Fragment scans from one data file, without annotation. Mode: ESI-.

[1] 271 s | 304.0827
**large (> 20 %)** 304.0827

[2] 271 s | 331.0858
**large (> 20 %)** 331.0858

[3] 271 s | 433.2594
**large (> 20 %)** 433.2594

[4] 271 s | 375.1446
**large (> 20 %)** 375.1446

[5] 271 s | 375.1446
**large (> 20 %)** 237.1132 375.1427
**small (≤ 20 %)** 193.1232

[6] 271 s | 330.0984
**large (> 20 %)** 330.0984

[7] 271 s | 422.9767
**large (> 20 %)** 422.9767

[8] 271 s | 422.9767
**large (> 20 %)** 422.9773
**small (≤ 20 %)** 202.0788

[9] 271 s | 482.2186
**large (> 20 %)** 482.2185

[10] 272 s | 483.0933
**large (> 20 %)** 483.0933
**small (≤ 20 %)** 479.0986

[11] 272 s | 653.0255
**large (> 20 %)** 653.0251 79.9574 479.0263
**small (≤ 20 %)** 80.9652 481.0415 202.0788

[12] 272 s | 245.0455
**large (> 20 %)** 245.0454

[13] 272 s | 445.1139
**large (> 20 %)** 445.1139

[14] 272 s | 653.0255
**large (> 20 %)** 653.0255
**small (≤ 20 %)** 79.9574 479.0261 481.0415 80.9652 202.0788 480.0318

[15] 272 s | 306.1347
**large (> 20 %)** 306.1347

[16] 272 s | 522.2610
**large (> 20 %)** 522.2610

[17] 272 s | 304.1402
**large (> 20 %)** 241.1446 61.9884 169.1234 202.0788

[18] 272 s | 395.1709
**large (> 20 %)** 395.1710
**small (≤ 20 %)** 391.1761

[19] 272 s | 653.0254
**large (> 20 %)** 653.0255
**small (≤ 20 %)** 79.9574 479.0266 481.0417 80.9652 202.0788 480.0327

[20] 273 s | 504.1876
**large (> 20 %)** 61.9884
**small (≤ 20 %)** 202.0788

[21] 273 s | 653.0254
**large (> 20 %)** 653.0255

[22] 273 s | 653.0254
**large (> 20 %)** 653.0261
**small (≤ 20 %)** 79.9574 479.0269 481.0423 80.9652 202.0788 480.0336

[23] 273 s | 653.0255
**large (> 20 %)** 653.0256
**small (≤ 20 %)** 79.9574 481.0419 479.0265 80.9652 202.0788 480.0332

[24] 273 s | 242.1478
**large (> 20 %)** 241.1446
**small (≤ 20 %)** 242.1478

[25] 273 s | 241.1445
**large (> 20 %)** 241.1445
**small (≤ 20 %)** 169.1233

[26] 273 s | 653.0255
**large (> 20 %)** 653.0251 79.9574 479.0262
**small (≤ 20 %)** 80.9651 481.0410 202.0788 415.0639 171.9835

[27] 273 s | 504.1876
**large (> 20 %)** 61.9884
**small (≤ 20 %)** 504.1869

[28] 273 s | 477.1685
**large (> 20 %)** 477.1685

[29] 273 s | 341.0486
**large (> 20 %)** 341.0485

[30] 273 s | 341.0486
**large (> 20 %)** 341.0486
**small (≤ 20 %)** 202.0788 313.0532 108.0216 285.0593
